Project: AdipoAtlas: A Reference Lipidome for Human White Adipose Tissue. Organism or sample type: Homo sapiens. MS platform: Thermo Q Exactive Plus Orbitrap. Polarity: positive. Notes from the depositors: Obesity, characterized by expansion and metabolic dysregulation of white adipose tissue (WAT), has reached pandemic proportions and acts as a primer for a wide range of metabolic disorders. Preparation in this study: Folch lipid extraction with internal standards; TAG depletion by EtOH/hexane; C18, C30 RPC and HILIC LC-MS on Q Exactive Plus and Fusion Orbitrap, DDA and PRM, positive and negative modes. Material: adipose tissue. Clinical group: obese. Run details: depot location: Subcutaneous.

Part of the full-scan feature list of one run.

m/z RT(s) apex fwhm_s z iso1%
867.683 1421 1.0e6 10 - -
523.472 1421 6.2e5 20 - -
114.092 1422 1.2e6 9 - -
149.023 1422 1.9e6 5 - -
214.084 1422 1.9e6 6 - -
903.740 1423 3.8e6 12 1 63
118.065 1424 1.8e6 17 - -
160.023 1425 9.2e5 18 - -
919.715 1425 6.2e5 11 - -
141.000 1426 5.7e6 5 - -
149.023 1426 2.1e6 6 - -
893.699 1427 1.4e6 11 1 67
159.011 1428 3.2e6 7 - -
102.092 1428 2.5e6 4 - -
948.801 1428 1.2e6 7 1 54
144.982 1429 1.7e6 3 - -
114.092 1430 1.2e6 7 - -
923.788 1431 2.6e6 8 - -
836.760 1431 1.0e6 13 1 22
928.744 1431 6.4e5 8 - -
922.785 1433 4.2e6 7 - -
839.709 1433 1.1e6 12 1 54
927.740 1433 1.0e6 7 - -
897.773 1433 8.0e5 7 - -
101.079 1433 6.7e5 79 - -
834.754 1433 6.0e6 12 1 57
860.770 1433 5.9e6 10 1 63
808.738 1433 4.4e6 7 1 55
886.785 1433 2.5e6 10 1 61
226.951 1433 2.2e6 12 - -
813.694 1433 9.7e5 5 1 39
782.723 1434 9.2e5 9 1 66
141.000 1434 5.4e6 3 - -
159.011 1435 3.2e6 7 - -
865.725 1436 1.5e6 8 1 64
226.951 1436 2.6e6 9 - -
223.096 1437 1.2e6 32 - -
144.982 1437 1.9e6 15 - -
102.092 1438 3.1e6 11 - -
114.092 1438 1.3e6 9 - -
929.756 1439 3.1e6 7 1 69
950.817 1439 1.8e6 9 1 62
945.730 1439 5.9e5 6 1 64
121.123 1442 2.0e6 27 - -
149.023 1442 1.9e6 17 - -
870.702 1443 6.1e5 10 1 34
159.011 1443 3.1e6 11 - -
214.095 1444 1.5e6 5 1 12
215.089 1444 2.0e6 30 - -
869.699 1445 1.1e6 10 - -
160.023 1445 9.1e5 22 - -
100.087 1445 1.7e6 9 - -
144.982 1445 1.6e6 5 - -
100.087 1445 6.7e5 3 - -
118.065 1447 1.7e6 20 - -
159.030 1447 1.3e6 13 - -
549.487 1448 1.3e6 9 1 40
575.503 1448 9.4e5 9 1 32
905.756 1448 4.5e6 17 1 57
825.763 1448 2.1e6 9 - -
827.709 1449 3.0e6 12 - -
874.829 1449 6.3e5 5 1 67
577.519 1449 6.1e5 9 1 43
852.782 1449 6.9e5 12 - -
100.088 1450 2.9e6 7 - -
100.199 1450 1.8e6 10 - -
903.810 1451 2.8e6 11 1 23
828.713 1451 1.7e6 10 1 33
874.741 1451 1.0e6 10 - -
100.198 1451 6.9e5 10 - -
214.095 1451 1.6e6 8 - -
878.798 1451 1.3e6 10 1 19
141.000 1452 5.7e6 8 - -
214.084 1452 1.9e6 10 - -
159.011 1453 3.1e6 5 - -
895.714 1453 1.8e6 13 - -
523.472 1453 8.0e5 11 1 35
896.718 1454 9.3e5 13 1 38
144.982 1455 1.7e6 7 - -
118.065 1455 1.5e6 5 - -
141.000 1456 5.8e6 3 - -
159.030 1456 1.2e6 3 - -
926.816 1457 4.4e6 19 1 64
102.092 1457 3.0e6 5 - -
121.123 1457 2.0e6 43 - -
170.066 1458 7.2e5 54 - -
144.982 1458 1.8e6 3 1 7
159.011 1459 3.0e6 3 - -
149.023 1459 2.1e6 6 - -
214.084 1459 1.8e6 4 - -
171.149 1460 7.7e5 29 - -
141.000 1461 5.9e6 5 - -
159.011 1461 3.1e6 5 - -
144.982 1461 2.0e6 2 - -
160.023 1461 9.4e5 13 - -
118.065 1462 1.6e6 4 - -
888.801 1462 5.1e6 15 1 59
952.832 1462 9.5e5 9 1 88
226.951 1464 2.5e6 8 - -
893.756 1464 1.2e6 13 1 57
931.772 1464 9.9e5 12 - -
149.023 1465 2.0e6 6 - -
867.741 1465 2.6e6 10 1 54
144.982 1466 1.9e6 6 - -
141.000 1466 5.9e6 8 - -
214.095 1466 1.6e6 19 - -
932.775 1466 5.9e5 12 - -
214.085 1467 1.8e6 4 - -
118.065 1467 1.7e6 5 - -
236.071 1467 1.5e6 21 - -
223.096 1467 1.2e6 25 - -
841.725 1468 1.6e6 11 1 56
102.092 1468 2.6e6 3 - -
114.092 1469 1.4e6 6 - -
146.980 1469 1.1e6 36 - -
158.964 1469 7.6e5 21 - -
216.923 1469 5.8e5 17 - -
144.982 1470 2.0e6 9 - -
118.065 1470 1.8e6 4 - -
159.011 1470 3.2e6 8 - -
149.023 1471 2.1e6 8 - -
226.951 1472 2.7e6 9 1 4
102.092 1472 2.5e6 4 - -
810.754 1472 1.2e6 9 1 65
114.092 1472 1.2e6 9 - -
218.084 1472 8.0e5 331 - -
177.055 1474 2.3e6 20 - -
159.011 1474 3.2e6 7 - -
214.095 1474 1.8e6 7 - -
118.065 1475 1.7e6 4 - -
923.746 1475 1.3e6 9 1 66
100.423 1475 1.2e6 3 - -
100.310 1476 8.0e5 3 - -
102.092 1477 2.7e6 4 - -
214.095 1477 1.5e6 6 - -
100.423 1477 1.6e6 6 - -
160.023 1477 8.9e5 10 - -
100.422 1477 6.1e5 2 - -
141.000 1478 5.5e6 11 - -
118.065 1478 1.7e6 14 - -
159.011 1479 3.3e6 2 - -
102.092 1479 2.0e6 4 - -
911.785 1480 6.4e5 9 - -
100.312 1480 4.3e6 9 3 18
100.423 1480 2.6e6 7 3 13
100.311 1480 1.7e6 9 3 16
100.535 1480 7.6e5 9 3 12
928.832 1481 3.7e6 12 1 69
102.092 1481 2.5e6 2 - -
898.733 1481 1.3e6 13 1 29
877.848 1481 7.3e5 6 1 30
877.759 1481 6.7e5 10 1 28
603.534 1481 1.2e6 9 1 49
215.089 1483 2.1e6 55 - -
214.095 1483 1.7e6 17 - -
949.743 1483 8.7e5 12 - -
930.838 1484 8.7e5 11 - -
577.519 1484 2.4e6 11 1 44
897.730 1484 2.2e6 14 - -
219.198 1484 6.1e5 6 - -
884.765 1484 5.8e5 13 - -
950.746 1485 5.9e5 9 - -
177.055 1485 1.7e6 4 - -
159.030 1485 1.1e6 5 - -
214.084 1486 2.0e6 8 - -
149.023 1488 1.7e6 5 - -
855.740 1489 5.8e6 11 1 58
551.503 1489 1.2e6 8 1 34
141.000 1489 5.5e6 4 - -
159.011 1489 3.4e6 12 - -
102.092 1489 3.3e6 4 - -
144.982 1490 1.6e6 2 - -
114.092 1490 1.2e6 15 - -
871.714 1490 8.5e5 10 1 60
826.776 1491 1.6e6 10 - -
100.312 1491 1.3e6 5 - -
828.783 1491 9.9e5 9 - -
159.030 1492 1.4e6 15 1 6
160.023 1492 8.8e5 10 - -
825.773 1493 5.3e6 9 - -
118.065 1493 1.8e6 4 - -
144.982 1493 2.2e6 4 - -
827.779 1494 1.9e6 11 - -
102.092 1494 3.5e6 6 1 7
829.725 1494 1.3e6 10 1 53
159.011 1495 3.5e6 7 - -
214.084 1496 1.9e6 11 - -
114.092 1496 1.3e6 3 - -
214.080 1497 6.2e5 4 - -
149.023 1497 2.1e6 11 - -
158.964 1499 7.5e5 11 - -
226.951 1500 2.7e6 5 - -
144.982 1500 2.2e6 4 - -
118.065 1500 1.8e6 21 - -
916.832 1500 6.5e5 16 1 75
159.011 1502 3.3e6 7 - -
214.096 1502 1.8e6 4 1 11
223.096 1502 1.2e6 12 - -
160.023 1502 9.6e5 7 - -
324.207 1502 7.5e5 647 - -
149.023 1502 2.2e6 4 - -
890.816 1503 3.5e6 17 1 68
144.982 1503 2.1e6 4 - -
895.772 1503 1.4e6 11 1 52
146.980 1504 1.0e6 4 - -
160.023 1504 9.5e5 7 - -
170.066 1504 6.4e5 16 1 17
102.092 1506 3.0e6 4 - -
102.092 1507 2.2e6 5 - -
223.096 1507 1.3e6 6 - -
864.801 1508 2.3e6 22 1 59
146.980 1508 1.1e6 8 - -
869.756 1508 8.6e5 13 1 62
159.011 1509 3.3e6 10 - -
177.055 1509 2.5e6 34 - -
217.089 1510 1.6e6 48 - -
232.120 1510 1.2e6 448 - -
144.982 1511 2.2e6 7 - -
214.095 1511 1.6e6 21 - -
223.096 1511 1.2e6 4 - -
233.112 1511 5.8e5 211 - -
226.951 1511 3.2e6 9 - -
114.092 1512 1.4e6 16 - -
146.980 1513 9.6e5 4 - -
214.085 1514 2.0e6 12 - -
214.085 1514 1.9e6 3 - -
159.030 1514 1.4e6 25 - -
158.154 1514 6.9e5 26 - -
102.092 1516 3.0e6 6 - -
935.803 1516 1.5e6 11 1 71
223.096 1516 1.2e6 4 - -
932.854 1516 7.9e5 12 1 34
114.092 1516 1.3e6 4 - -
141.000 1517 5.8e6 3 - -
102.092 1518 2.9e6 3 - -
159.011 1519 3.3e6 5 - -
149.023 1519 2.2e6 4 - -
144.982 1519 2.2e6 6 - -
214.085 1519 1.9e6 8 - -
223.096 1519 1.2e6 6 - -
930.848 1519 4.2e6 12 1 62
146.980 1519 1.0e6 14 - -
114.092 1520 1.3e6 4 - -
141.000 1522 5.9e6 5 - -
149.023 1522 2.4e6 5 - -
909.787 1522 5.7e6 14 1 67
100.647 1522 6.3e5 4 - -
925.761 1523 1.2e6 14 - -
223.096 1523 1.2e6 3 - -
159.011 1523 3.4e6 8 - -
177.055 1523 2.5e6 3 - -
118.065 1523 1.8e6 12 - -
215.089 1524 2.0e6 27 - -
114.092 1525 1.3e6 12 - -
214.084 1525 1.9e6 13 - -
100.536 1526 1.1e6 11 - -
926.765 1526 8.1e5 13 1 39
100.647 1526 7.2e5 8 - -
149.023 1528 2.1e6 4 - -
102.092 1528 3.3e6 5 1 8
118.065 1529 1.8e6 7 - -
223.096 1529 1.3e6 9 - -
883.772 1531 4.8e6 12 1 64
102.092 1531 2.7e6 3 - -
899.746 1531 1.0e6 10 1 57
144.982 1532 2.3e6 5 - -
141.000 1532 5.6e6 3 - -
177.055 1532 2.4e6 12 - -
160.023 1533 9.5e5 24 - -
885.778 1533 1.1e6 10 1 19
102.092 1534 3.0e6 4 - -
141.000 1535 5.9e6 10 - -
158.964 1535 8.4e5 38 - -
852.801 1536 2.9e6 10 1 54
170.066 1536 7.2e5 30 - -
118.065 1537 1.7e6 5 - -
158.154 1537 7.4e5 56 - -
159.011 1538 3.2e6 10 - -
144.982 1538 2.3e6 6 - -
216.094 1538 1.2e6 482 - -
100.076 1539 5.7e6 3 - -
857.756 1539 1.1e6 10 1 61
114.092 1539 1.3e6 5 - -
102.092 1540 2.8e6 15 - -
177.055 1541 2.5e6 7 - -
100.076 1541 6.0e6 2 - -
146.980 1541 1.1e6 9 1 5
223.096 1542 1.2e6 3 - -
144.982 1544 2.4e6 9 - -
114.092 1544 1.3e6 10 - -
215.089 1545 1.9e6 26 - -
159.030 1545 1.4e6 12 - -
119.086 1545 6.2e5 123 - -
217.089 1545 1.5e6 19 1 8
226.951 1546 3.2e6 18 - -
125.986 1546 7.1e5 43 - -
214.097 1546 6.6e5 11 - -
199.189 1547 2.0e6 140 1 7
146.980 1548 1.2e6 7 - -
177.055 1549 2.5e6 5 - -
158.964 1549 9.4e5 26 - -
226.951 1550 3.3e6 12 - -
223.096 1550 1.3e6 10 - -
177.055 1551 2.4e6 5 - -
149.023 1551 2.4e6 23 - -
144.982 1551 2.2e6 3 - -
214.084 1552 2.0e6 15 - -
160.023 1552 9.1e5 3 - -
114.092 1553 1.2e6 4 - -
100.076 1554 5.9e6 4 - -
149.023 1554 2.2e6 4 - -
177.055 1555 2.4e6 2 - -
159.011 1556 3.5e6 13 - -
146.980 1556 1.1e6 9 - -
102.092 1557 2.6e6 7 - -
149.023 1557 2.2e6 4 - -
141.000 1558 6.0e6 5 - -
144.982 1558 2.5e6 7 - -
214.095 1558 2.1e6 12 - -
118.065 1560 1.7e6 3 - -
223.096 1561 1.2e6 5 - -
102.092 1561 2.0e6 2 - -
177.055 1562 2.5e6 7 - -
102.092 1562 2.2e6 3 - -
159.030 1562 1.5e6 27 - -
160.023 1562 9.6e5 5 - -
217.089 1563 1.5e6 16 - -
114.092 1563 1.3e6 5 - -
200.074 1564 7.2e5 440 - -
118.065 1565 1.9e6 6 - -
146.980 1565 1.2e6 6 - -
144.982 1565 2.4e6 4 - -
177.055 1567 2.5e6 6 - -
149.023 1567 2.3e6 8 1 11
223.096 1567 1.3e6 6 - -
159.011 1568 3.5e6 9 - -
118.065 1568 1.6e6 3 - -
114.092 1569 1.3e6 3 - -
102.092 1569 2.8e6 4 - -
214.084 1569 2.4e6 23 - -
223.096 1569 1.2e6 5 - -
212.074 1570 2.7e6 277 - -
214.085 1570 2.1e6 28 - -
160.023 1570 9.7e5 11 - -
214.096 1571 1.9e6 3 - -
118.065 1572 1.7e6 4 - -
146.980 1572 1.2e6 4 - -
932.864 1572 1.1e6 9 1 64
125.986 1572 8.0e5 23 - -
114.092 1573 1.3e6 7 - -
158.964 1573 9.1e5 57 - -
102.092 1574 2.2e6 7 - -
159.011 1575 3.4e6 13 - -
226.951 1575 3.2e6 3 - -
223.096 1575 1.1e6 3 - -
160.023 1575 9.5e5 2 - -
118.065 1576 1.7e6 3 - -
149.023 1576 2.2e6 8 - -
217.089 1576 1.5e6 13 - -
226.951 1577 3.2e6 8 - -
215.089 1577 2.0e6 20 - -
125.986 1578 8.4e5 10 - -
114.092 1578 1.3e6 3 - -
146.980 1579 1.3e6 4 - -
906.848 1580 2.0e6 11 1 61
911.803 1580 9.7e5 12 1 64
114.092 1581 1.2e6 2 - -
102.092 1582 2.5e6 6 - -
114.092 1583 1.2e6 4 - -
159.011 1585 3.3e6 4 - -
144.982 1585 2.7e6 15 - -
102.092 1585 2.2e6 7 - -
226.951 1586 3.2e6 3 - -
159.011 1586 3.1e6 4 - -
149.023 1586 2.3e6 4 - -
214.085 1586 2.1e6 7 - -
214.085 1587 2.3e6 21 - -
159.030 1587 1.4e6 19 - -
160.023 1587 9.7e5 18 - -
114.092 1587 1.2e6 5 - -
146.980 1588 1.3e6 5 - -
170.066 1588 7.1e5 42 - -
159.011 1590 3.4e6 3 - -
118.065 1591 1.9e6 14 - -
149.023 1592 2.5e6 7 - -
214.095 1592 1.8e6 13 1 10
223.096 1592 1.3e6 2 - -
102.092 1594 2.4e6 6 - -
159.011 1595 3.3e6 13 - -
144.982 1596 2.8e6 12 - -
149.023 1597 2.2e6 9 - -
146.980 1597 1.3e6 4 - -
160.023 1597 8.9e5 7 - -
223.096 1598 1.2e6 5 - -
186.044 1599 9.6e5 88 - -
121.123 1599 2.0e6 101 - -
171.149 1599 8.0e5 143 1 14
214.085 1600 2.2e6 5 - -
102.092 1601 2.6e6 5 - -
118.065 1601 1.8e6 8 - -
